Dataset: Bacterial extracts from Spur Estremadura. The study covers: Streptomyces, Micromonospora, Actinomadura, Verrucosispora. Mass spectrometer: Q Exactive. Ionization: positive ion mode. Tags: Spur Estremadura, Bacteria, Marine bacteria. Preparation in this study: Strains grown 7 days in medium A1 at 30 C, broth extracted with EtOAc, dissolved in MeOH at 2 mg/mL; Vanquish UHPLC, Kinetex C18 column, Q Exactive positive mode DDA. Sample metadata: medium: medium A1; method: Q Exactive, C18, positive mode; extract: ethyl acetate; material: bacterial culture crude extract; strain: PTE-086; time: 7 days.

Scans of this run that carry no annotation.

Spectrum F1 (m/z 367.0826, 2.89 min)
         m/z  rel_int (%)
    201.0764            4
    211.9878           10
    214.0036            4
    220.9846            5
    227.9824           10
    239.9809            4
    241.9971            5
    255.0061            5
    256.0507            4
    267.0056            9
    268.0504            7
    282.0297           33
    283.0009           11
    285.8728            6
    286.0239            9
    297.0532            5
    297.8740            5
    298.0616           10
    300.0382            8
    306.9300            5
    306.9660           10
    306.9982            8
    312.0394           17
    315.8852            8
    325.8696            9
    326.0561           67
    343.8807           12
    344.0664          100

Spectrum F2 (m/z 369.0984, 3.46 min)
         m/z  rel_int (%)
     90.9769            7
    154.0733            2
    201.1230            3
    210.0087           12
    226.0040           10
    228.0192            5
    243.1338            3
    253.9983          100
    272.0087           10
    282.0663            2
    306.9311            3
    306.9644            3
    328.0713            8
    346.0821            5

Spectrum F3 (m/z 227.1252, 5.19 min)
         m/z  rel_int (%)
     90.9771           35
    114.9562            1
    117.9799            1
    158.9641            4
    161.9697            1
    162.9258            1
    162.9731            1
    185.1282            1
    209.1535           11
    227.1251          100

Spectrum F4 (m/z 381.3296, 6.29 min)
         m/z  rel_int (%)
     90.9775            1
    113.0171            1
    129.0480           14
    131.0273            1
    145.0428           13
    147.0227            1
    214.0410            1
    306.9331            1
    306.9788            3
    307.0137            2
    345.2709            1
    347.2871            4
    363.3182            6
    365.2982            4
    381.3295          100

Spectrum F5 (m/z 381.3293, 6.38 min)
         m/z  rel_int (%)
     82.0902            1
     95.0162            1
    129.0479           13
    131.0272            2
    145.0428           15
    198.9256            1
    231.1894            1
    282.9749            1
    307.0078            2
    307.0381            2
    347.2872            3
    363.3190            6
    365.3002            3
    381.3294          100

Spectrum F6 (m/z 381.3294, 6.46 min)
         m/z  rel_int (%)
     95.0162            1
    113.0169            1
    129.0480           12
    131.0272            2
    145.0427           15
    147.0228            1
    193.8998            1
    306.9835            1
    307.0139            1
    347.2876            2
    363.3186            7
    365.2985            3
    381.3294          100

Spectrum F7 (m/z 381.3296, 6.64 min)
         m/z  rel_int (%)
     94.9164            1
    113.0171            2
    119.9697            1
    129.0479           14
    131.0277            2
    145.0429           15
    147.0219            1
    306.9881            2
    307.0179            2
    307.0465            2
    340.3586            2
    347.2888            1
    363.3203            9
    365.2983            3
    381.3295          100

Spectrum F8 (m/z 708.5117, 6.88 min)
         m/z  rel_int (%)
    124.0337            4
    151.9876            4
    161.1065            4
    306.9704           11
    307.0019           13
    307.0331            4
    327.0772           12
    383.1395           24
    439.2035           38
    495.2656          100
    551.3268           47
    607.3907           50
    643.5323            4
    663.4543           46

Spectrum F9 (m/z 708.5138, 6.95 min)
         m/z  rel_int (%)
    137.8750            3
    170.0068            4
    306.1542            4
    314.3358            4
    327.0766            9
    373.0870            4
    383.1408           25
    439.2045           53
    446.7325            5
    495.1992            7
    495.2650          100
    551.3292           50
    607.3901           54
    663.4525           48

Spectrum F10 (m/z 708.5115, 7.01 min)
         m/z  rel_int (%)
    196.1496            4
    306.9290            9
    306.9607           14
    306.9889            8
    307.0216            4
    327.0803            9
    333.2078            5
    383.1400           26
    420.8181            5
    439.2032           66
    495.2661          100
    551.3275           51
    559.7762            5
    607.3912           60
    619.6605            5
    663.4536           48

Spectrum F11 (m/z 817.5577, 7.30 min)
         m/z  rel_int (%)
    171.0050            2
    189.0153            7
    306.9341            3
    329.1721           12
    371.2190           58
    469.3287          100

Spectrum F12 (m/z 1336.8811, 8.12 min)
         m/z  rel_int (%)
     80.9484          100
    306.7924            2
    306.9232            3
    306.9509            3
    315.1570            2
    441.2971           95
    442.3001           46
    499.2568            3
    500.2551            3
    605.9797            2
    631.7935            2
   1140.8237            2

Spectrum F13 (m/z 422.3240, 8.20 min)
         m/z  rel_int (%)
     85.1017           77
     86.1050           49
     87.1082            9
    127.1483            5
    128.1513            4
    149.0233           81
    150.0267          100
    151.0283           92
    152.0311           30
    167.0338            3
    168.0375            5
    169.0384            6
    170.0418            3

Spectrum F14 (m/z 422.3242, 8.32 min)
         m/z  rel_int (%)
     85.1017           63
     86.1050           39
     87.1082            7
    127.1481            3
    128.1513            3
    149.0233           83
    150.0267          100
    151.0282           90
    152.0310           30
    167.0341            2
    168.0373            3
    169.0388            3

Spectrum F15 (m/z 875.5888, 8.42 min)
         m/z  rel_int (%)
     91.9263           11
    193.9227            5
    225.9775            5
    441.2995            8
    442.3017           17
    443.3040           11
    455.3131           17
    456.3179           24
    457.2689          100
    547.9315            5

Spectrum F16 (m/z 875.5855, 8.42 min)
         m/z  rel_int (%)
    169.9229            7
    187.1546            7
    306.9775            9
    441.2956           19
    442.3024           28
    443.3010           12
    455.3165           12
    456.3159           23
    457.2688          100

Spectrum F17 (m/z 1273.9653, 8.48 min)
         m/z  rel_int (%)
     85.1017           16
    127.1483            4
    149.0233          100
    150.0267           12
    275.1638            7
    276.1675            2
    293.1744            2
    419.3153            7
    420.3178            3

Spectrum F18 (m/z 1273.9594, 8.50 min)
         m/z  rel_int (%)
     85.1017           15
    127.1483            4
    149.0233          100
    150.0266           12
    275.1640            7
    276.1662            3
    293.1743            2
    419.3156            7
    420.3174            3

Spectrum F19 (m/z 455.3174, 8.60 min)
         m/z  rel_int (%)
     91.9202            5
    107.1112            4
    149.0232           14
    150.9742            5
    286.3169            6
    315.1577           12
    329.1721            6
    455.3166          100

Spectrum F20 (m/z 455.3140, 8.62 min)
         m/z  rel_int (%)
    136.8780            5
    149.0235           12
    193.8998            6
    306.9093            7
    306.9381           10
    306.9654           11
    315.1560            9
    330.0097            5
    363.9125            6
    455.3193          100

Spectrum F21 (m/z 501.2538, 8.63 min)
         m/z  rel_int (%)
     80.9484           13
     82.9454          100
     83.0609            8
     95.0435            4
    123.9168            5
    276.7632            5
    307.9325            4
    441.2437            7
    441.2975           61
    443.3003            9
    468.9474            5

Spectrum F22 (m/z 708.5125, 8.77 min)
         m/z  rel_int (%)
     83.9720            4
     85.1014            3
    145.0312            4
    253.3208            4
    274.1514            4
    327.0769            8
    336.3438            4
    383.1394           17
    439.2035           43
    495.2658          100
    551.3270           46
    553.4818            5
    606.5538            5
    607.3900           50
    663.4528           37

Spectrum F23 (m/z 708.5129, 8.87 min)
         m/z  rel_int (%)
     90.9772            6
     97.8787            6
    164.9242            6
    174.9526           23
    200.9525           25
    202.1578            5
    232.9115           20
    306.3248            6
    306.8644            6
    306.9015           11
    306.9343           12
    306.9624           10
    310.9286            7
    327.0783           13
    368.8860           11
    383.1386           22
    439.2022           46
    495.2662          100
    551.2557            5
    551.3283           54
    553.4774           13
    567.4976           10
    607.3912           51
    643.2388            5
    663.4516           50

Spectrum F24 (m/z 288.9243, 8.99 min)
         m/z  rel_int (%)
     84.9601            8
     90.9771          100
    124.0873            3
    166.0984            3
    178.8921            3
    196.9062            3
    214.9155            3
    220.9347           34
    224.8978           11
    237.9091           11
    242.9085           21
    245.8568            2
    255.9192            4
    265.9006            3
